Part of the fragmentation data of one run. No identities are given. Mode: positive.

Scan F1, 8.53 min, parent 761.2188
strong (>30%): 184.0737 761.2234
medium (5-30%): 185.0770 506.1056
weak (<5%): 281.0554 282.0511 283.0522 284.0487 343.0143 355.0791 416.0367 430.0966 431.0931 505.1041 644.6418 701.5561 759.1462

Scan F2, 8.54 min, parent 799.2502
strong (>30%): 184.0747 799.2463
medium (5-30%): 149.0228 391.2840 392.2831 781.6551
weak (<5%): 59.0625 150.0300 167.0329 280.1660 337.2783 409.3222 462.3767 526.3953 636.6163 658.6283 720.8744 781.7044 782.5748 796.6583

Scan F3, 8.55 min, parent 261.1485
strong (>30%): 98.9754 141.0049 159.0010
medium (5-30%): 88.1158 99.9847 140.0031 141.0505 159.0287 159.9993 160.0439 201.0649 261.1496
weak (<5%): 99.9738

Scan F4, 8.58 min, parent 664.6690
strong (>30%): 608.3933 646.6382 664.6685
medium (5-30%): 59.0626 278.2857 279.2876 440.2068 495.2655 496.2669 551.3311 552.3331 629.5399
weak (<5%): 280.2894 298.2988 383.1392 384.1447 439.1951 607.3921 628.6440 644.6183 647.5573 647.6655

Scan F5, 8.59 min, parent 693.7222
strong (>30%): 414.2693 415.2724 579.5408 658.5905 693.7143
medium (5-30%): 88.1118 301.1367 302.1460 303.1444 314.2640 337.2782 338.2734 339.2876 394.3440 395.3510 396.3559 413.2650 606.6237 675.6373 676.5715 676.5992 676.6162

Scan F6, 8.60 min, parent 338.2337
strong (>30%): 59.0633
medium (5-30%): 60.0657 60.0824 149.0236 321.3037
weak (<5%): 59.0868 88.1137 88.1172 205.0891 256.2681 279.0919 280.0925

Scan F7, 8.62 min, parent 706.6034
strong (>30%): 706.6016
medium (5-30%): 385.3472 433.3353 547.4709
weak (<5%): 59.0621 289.2594 339.2945 367.3351 383.3118 407.3193 409.3326 411.3463 435.3383 461.3570 461.3814 463.3739 573.4856 601.5161 630.5895 671.5616 671.5881 689.5609

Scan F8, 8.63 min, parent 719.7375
strong (>30%): 719.7343
medium (5-30%): 88.1134 185.0655 283.2839 301.1378 337.2561 340.2899 578.5209 618.5920 618.6124 618.6329 632.6246 659.6057 659.6193 659.6495 701.6596 702.6096 717.2610
weak (<5%): 184.0732 264.2636 441.2866 441.3059

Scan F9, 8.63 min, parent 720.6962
strong (>30%): 720.6933
medium (5-30%): 59.0627 579.5267
weak (<5%): 88.1157 184.0765 600.6056 605.5327 619.6158 644.6380 703.6069

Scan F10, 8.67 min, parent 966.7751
strong (>30%): 282.2813 688.6258 966.7745
medium (5-30%): 310.3087 559.5079 587.5243 587.5492 616.4493 687.4500 688.4351 698.5112 906.6213
weak (<5%): 561.5307 603.5371 658.6257 686.3961 688.6600 809.6531 906.5909 906.9182 908.7299 948.4711

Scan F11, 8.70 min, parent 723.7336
strong (>30%): 723.7350
medium (5-30%): 88.1127 607.3906 618.6163 636.6229 663.4517 663.4772 706.5257
weak (<5%): 59.0618 250.2437 252.2610 264.2711 369.3574 370.3607 495.2724 551.3288 600.5986 608.5596 618.6549 636.6483 664.4520 706.4887

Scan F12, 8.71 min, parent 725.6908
strong (>30%): 88.1116 335.1237 357.2062 413.2630 542.4857 665.4606 666.4776
medium (5-30%): 59.0630 89.1160 308.2914 362.2869 370.3654 553.3386 609.3782 609.4242 619.5794 619.6201 638.6506 658.6210 665.5098 708.4343 725.6915

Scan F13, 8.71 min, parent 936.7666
strong (>30%): 658.6096
weak (<5%): 301.1418 854.6437 878.6783 878.7256 901.6954 901.7327

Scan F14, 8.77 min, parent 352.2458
strong (>30%): 74.0976 352.2480
weak (<5%): 149.0216 279.0942

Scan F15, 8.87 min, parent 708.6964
strong (>30%): 708.6940
medium (5-30%): 59.0628 411.3461 435.3459 575.5004 632.6298
weak (<5%): 264.2681 409.3284 437.3585 603.5342 614.6238 650.6427 691.5834 706.4380

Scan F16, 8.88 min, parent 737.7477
strong (>30%): 737.7491
medium (5-30%): 88.1130 632.6337 650.6479
weak (<5%): 264.2685 579.5392 614.6160 702.5737

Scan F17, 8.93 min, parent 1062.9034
strong (>30%): 672.6229 1062.8998
medium (5-30%): 413.2660
weak (<5%): 1045.8469

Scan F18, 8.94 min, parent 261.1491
strong (>30%): 98.9733
medium (5-30%): 88.1145 99.9737 99.9856 159.0296 159.0447 160.0002 160.0377 182.9594 200.0266 200.9739 201.0670 208.1745
weak (<5%): 142.0337

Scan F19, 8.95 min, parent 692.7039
strong (>30%): 414.2676 692.7023
medium (5-30%): 59.0623 301.1417 302.1472 413.2677
weak (<5%): 337.2716 339.2889 393.3335 601.5062 634.6528 657.5750 657.6050 675.6465

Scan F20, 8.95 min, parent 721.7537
strong (>30%): 721.7545
medium (5-30%): 59.0630 88.1130 397.2705 451.2171 576.5034 580.5366 634.6484
weak (<5%): 184.0744 337.2781 347.2906 369.3517 424.3432 448.3408 686.5984 686.6157 719.2135 719.4841

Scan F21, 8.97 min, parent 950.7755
strong (>30%): 672.6261
medium (5-30%): 560.5327 810.6061 865.7093
weak (<5%): 184.0761 559.5129 674.6735 865.5328 890.5507 890.6099 897.7106 897.7508 932.8344 933.7701

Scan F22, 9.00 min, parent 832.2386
strong (>30%): 832.2400
medium (5-30%): 281.0493 355.0697 575.5062 649.5132 772.6092 773.5137
weak (<5%): 184.0725 221.0822 341.0109 415.0384 429.0862 503.1022 521.4639 559.4290 573.4856 574.4863 577.1231 600.5106 601.5115 774.6080 815.6688

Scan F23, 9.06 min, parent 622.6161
strong (>30%): 268.2993 604.6378
medium (5-30%): 286.3109 354.3736
weak (<5%): 282.3141 311.2926 338.3426 605.6236

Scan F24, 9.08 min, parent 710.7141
strong (>30%): 411.3471 437.3608 439.3789 465.3962 467.4101 493.4232 521.4566 549.4877
medium (5-30%): 59.0621 88.1128 577.5179 623.6589 675.6252
weak (<5%): 183.1743 495.4476 622.6482 647.6506 693.6066 708.3675

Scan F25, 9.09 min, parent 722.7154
strong (>30%): 722.7112
medium (5-30%): 59.0626 521.4570
weak (<5%): 264.2742 311.2499 369.3518 423.3497 425.3626 449.3710 451.3806 477.3941 479.4176 522.5228 549.4919 563.4968 575.4969 581.5347 607.5596 646.6447 664.6746 687.6256 705.4931

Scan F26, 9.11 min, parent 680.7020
strong (>30%): 607.3888 663.4529
medium (5-30%): 495.2658 551.3306 680.6966
weak (<5%): 59.0620 439.2027 662.6690

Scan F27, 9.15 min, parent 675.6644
strong (>30%): 640.6279
medium (5-30%): 360.3518 675.6644
weak (<5%): 658.6368

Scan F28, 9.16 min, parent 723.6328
strong (>30%): 663.4531 723.6375
medium (5-30%): 495.2621 551.3255 564.4988 607.3868
weak (<5%): 59.0623 88.1122 423.3412 424.3932 439.2110 449.3647 522.4591 550.4807 563.4984 564.5251 578.5262 664.4863 665.6443 688.6154 706.4647 706.4880

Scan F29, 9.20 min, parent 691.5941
strong (>30%): 301.1413 413.2666
medium (5-30%): 691.5970

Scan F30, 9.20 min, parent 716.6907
strong (>30%): 716.6952
medium (5-30%): 59.0629
weak (<5%): 714.4011

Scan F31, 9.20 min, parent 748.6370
strong (>30%): 748.6418
medium (5-30%): 451.3771 503.4098 547.4747 575.5060 680.6176 730.7106
weak (<5%): 184.0756 264.2700 461.3703 475.3803 477.3795 477.4001 489.4091 493.4246 507.4404 521.4597 549.4827 561.4817 589.5223 589.5399 731.6059

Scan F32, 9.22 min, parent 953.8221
strong (>30%): 279.1586 640.6270 675.6647
medium (5-30%): 658.6368
weak (<5%): 149.0218 205.0866 360.3508

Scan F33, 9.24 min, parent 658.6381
strong (>30%): 640.6280
medium (5-30%): 360.3520 658.6439

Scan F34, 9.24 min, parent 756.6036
strong (>30%): 756.6038
medium (5-30%): 337.2418 696.5845
weak (<5%): 184.0715 355.2466 397.2868 525.4859 636.5381 739.5973 754.1831

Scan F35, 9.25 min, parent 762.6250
strong (>30%): 465.3924 491.4077 680.6202
medium (5-30%): 463.3751 489.3900 517.4243 519.4390 545.4545 547.4706 573.4853 575.5043 601.5214 702.5980 745.6389
weak (<5%): 184.0730 263.2333 343.2574 467.4060 493.4231 521.4608 578.5187 579.5178

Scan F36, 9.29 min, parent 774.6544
strong (>30%): 756.7233 774.6575
medium (5-30%): 264.2680 573.4875
weak (<5%): 184.0723 236.2380 262.2537 453.3910 474.4693 477.3953 479.4134 500.4780 501.3952 502.4992 503.4110 563.5024 575.5018 601.5118 715.4706 757.6369

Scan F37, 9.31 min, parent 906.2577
strong (>30%): 906.2607
medium (5-30%): 355.0717 429.0904
weak (<5%): 147.0644 184.0711 207.0290 221.0840 267.0002 281.0499 295.1014 341.0198 400.9891 415.0390 489.0538 503.0999 595.4686 621.4723 623.5027 633.5208 889.2239 889.6955 893.7031

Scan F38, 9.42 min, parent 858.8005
strong (>30%): 547.4722 549.4878 575.5038 841.6925
medium (5-30%): 573.4885 585.4547 599.5012
weak (<5%): 313.2735 561.4518 571.4730 587.4689 601.5179 613.4818 823.6791

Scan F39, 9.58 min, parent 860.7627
strong (>30%): 549.4854 573.4862 575.5016 601.5174
medium (5-30%): 88.1133 547.4727 577.5171 587.4658 603.5356 843.7067
weak (<5%): 311.2565 313.2748 523.4711 551.5005 561.4506 563.4634 589.4795 599.4968 825.6933

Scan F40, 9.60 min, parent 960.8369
strong (>30%): 649.5204
medium (5-30%): 613.4841 615.4920 625.5182 647.5014 651.5355 943.7407
weak (<5%): 88.1129 339.2894 571.4697 623.5110 661.4835 925.7521 925.7994

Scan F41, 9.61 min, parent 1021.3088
strong (>30%): 1021.3024
medium (5-30%): 1003.8526
weak (<5%): 59.0616 573.8049 743.6086 845.6608 863.6580 917.6183 917.6782 959.5485 961.5904 977.5909 1002.8429 1002.8723 1002.9315 1003.8975

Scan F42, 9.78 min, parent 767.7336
strong (>30%): 468.4123 493.4243 494.4278 496.4428 521.4545 522.4587 524.4738 550.4891 578.5202
medium (5-30%): 467.4077 495.4398 523.4706 549.4849 552.5045 577.5143
weak (<5%): 551.5009 750.6742 765.2517

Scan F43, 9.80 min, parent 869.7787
strong (>30%): 571.4726 572.4753 573.4880 574.4905 596.4763 598.4907 852.7158
medium (5-30%): 261.2209 547.4714 548.4753 570.4573 575.5015 576.5067 595.4716 597.4874 599.4986 600.5058 624.5073 834.7066
weak (<5%): 311.2583 337.2742 569.4567

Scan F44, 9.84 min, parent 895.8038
strong (>30%): 597.4873 598.4907 599.5020 600.5062 878.7310
medium (5-30%): 261.2198 337.2744 573.4872 574.4899 595.4705 596.4761 601.5143 602.5228 623.5019 624.5040 860.7192
weak (<5%): 263.2354 338.2781 547.4741 548.4748 572.4734 892.8975

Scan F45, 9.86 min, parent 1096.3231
strong (>30%): 1096.3209
medium (5-30%): 818.7017 818.7432
weak (<5%): 59.0603 184.0713 850.6872 923.6872

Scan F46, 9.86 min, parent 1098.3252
strong (>30%): 1098.3177
medium (5-30%): 819.7471 926.7397 1038.7025 1063.7384 1080.9053
weak (<5%): 59.0627

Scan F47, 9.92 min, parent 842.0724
strong (>30%): 521.4602 569.4549 575.5007 577.5192 603.5349 825.6968
medium (5-30%): 313.2819 495.4389 495.4590 519.4518 523.4658 543.4379 545.4518 547.4789 551.5045 569.4782 571.4854 573.4858 597.4887 599.4977 601.4999 807.6551

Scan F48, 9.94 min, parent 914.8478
strong (>30%): 603.5333
medium (5-30%): 88.1129 601.5179 615.4976 897.7522
weak (<5%): 577.5181

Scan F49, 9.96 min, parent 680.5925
strong (>30%): 369.3506 663.4531
medium (5-30%): 295.2253 495.2645 551.3250 607.3911 663.5737
weak (<5%): 161.1330 439.2046

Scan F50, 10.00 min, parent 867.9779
strong (>30%): 523.4717 579.5233
medium (5-30%): 88.1122 89.1174 311.2352 495.4449 521.4532 549.4868 552.4883 563.7833 564.8183 565.8091 577.5072 577.5308 578.5267 580.5314 595.4695 611.8726 612.8790 623.5048 799.6622 851.7197

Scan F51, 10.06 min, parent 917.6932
strong (>30%): 917.6986
medium (5-30%): 88.1134
weak (<5%): 89.1168 548.4835 550.4871 552.5007 575.5054 576.5089 577.5166 578.5101 595.5411 601.5206 602.5226 603.5207 603.5450 604.5414 630.5528 635.6288 900.7818 914.7870 914.9130

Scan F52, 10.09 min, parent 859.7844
strong (>30%): 560.4759 561.4862 562.4907 563.5007 564.5066 574.4929 586.4891 599.5005 600.5049 602.5223 841.8196 842.7314
medium (5-30%): 538.4902 559.4734 573.4889 576.5078 577.5181 578.5220 585.4843 588.5059 601.5151 824.7222

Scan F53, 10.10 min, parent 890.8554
strong (>30%): 88.1131 577.5179
medium (5-30%): 575.5028 579.5291 603.5336 617.5172 873.7453
weak (<5%): 591.4968 605.5449

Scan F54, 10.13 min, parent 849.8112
strong (>30%): 549.4825 550.4899 551.4953 552.4987 574.4931 575.4963 576.5011 577.5115 578.5144 832.7408
medium (5-30%): 548.4750 553.5108 573.4873 602.5215 603.5262 604.5302 814.7244
weak (<5%): 264.2408 547.4748 554.5157 579.5242 847.0519

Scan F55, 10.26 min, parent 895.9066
strong (>30%): 88.1125
medium (5-30%): 89.0754 89.1163 313.2691 550.4956 551.5042 577.4979 577.5239 578.5280 579.5309 580.5275 607.5503 608.5729 623.5036 827.6848 827.7170 835.7230 865.7424 879.7322
weak (<5%): 549.4752 550.5106 575.5145

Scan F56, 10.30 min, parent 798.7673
strong (>30%): 524.4742 525.4783 552.5055 553.5104
medium (5-30%): 523.4732 551.5044

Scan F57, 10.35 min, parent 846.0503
strong (>30%): 549.4844 573.4923 575.5016
medium (5-30%): 265.2578 265.2808 313.2710 523.4756 547.4773 547.5081 548.4713 550.4894 551.5053 563.4987 589.5273 601.5007 787.5878 829.7356
weak (<5%): 546.4535

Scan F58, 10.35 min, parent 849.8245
strong (>30%): 549.4863 550.4893 551.5013 552.5040 575.5009 576.5043 578.5192
medium (5-30%): 577.5164 604.5369 832.7457
weak (<5%): 239.2370 263.2366 264.2396 313.2738 314.2776 548.4713 603.5322 814.7317 847.0591

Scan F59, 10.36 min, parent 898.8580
strong (>30%): 551.5022 577.5179 599.5026 625.5179 881.7599
medium (5-30%): 203.1788 269.2261 287.2365 313.2696 339.2889 575.5034 579.5329
weak (<5%): 239.2361 295.2407 597.4841 601.5173 627.5360 863.7521 880.8528 895.9242

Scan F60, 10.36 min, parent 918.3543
strong (>30%): 613.8886 918.3480
medium (5-30%): 612.8836 614.8954
weak (<5%): 611.9016 615.8911 915.4102

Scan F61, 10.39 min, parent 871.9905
strong (>30%): 575.5041 577.5151 599.5007
medium (5-30%): 265.2749 313.2762 549.4874 550.4890 551.5102 573.4819 573.5113 574.4913 576.5038 588.5649 598.4874 600.5032 601.5117 601.5372 784.5989 854.7353 855.7327 855.7641
weak (<5%): 263.2580

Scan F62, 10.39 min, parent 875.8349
strong (>30%): 575.5007 576.5042 577.5156 578.5190 601.5161 602.5201 858.7609
medium (5-30%): 263.2370 313.2740 552.5070 574.4919 603.5362 604.5333 840.7523 872.9954
weak (<5%): 239.2366 245.2264 264.2404 265.2524 314.2774 339.2897 551.5031

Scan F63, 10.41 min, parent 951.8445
strong (>30%): 578.5211 603.5341 604.5376 651.5338 652.5369 678.5527 934.7930
medium (5-30%): 313.2548 339.2851 340.2877 576.5064 577.5165 626.5220 627.5319 628.5331 629.5452 630.5526 649.5165 650.5181 654.5515 677.5455 916.7831

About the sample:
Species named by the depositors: Homo sapiens
Method: reversed-phase LC-MS QTOF positive mode
Neuropathy: Neuropathy
Clinical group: Pre-diabetic
Dataset: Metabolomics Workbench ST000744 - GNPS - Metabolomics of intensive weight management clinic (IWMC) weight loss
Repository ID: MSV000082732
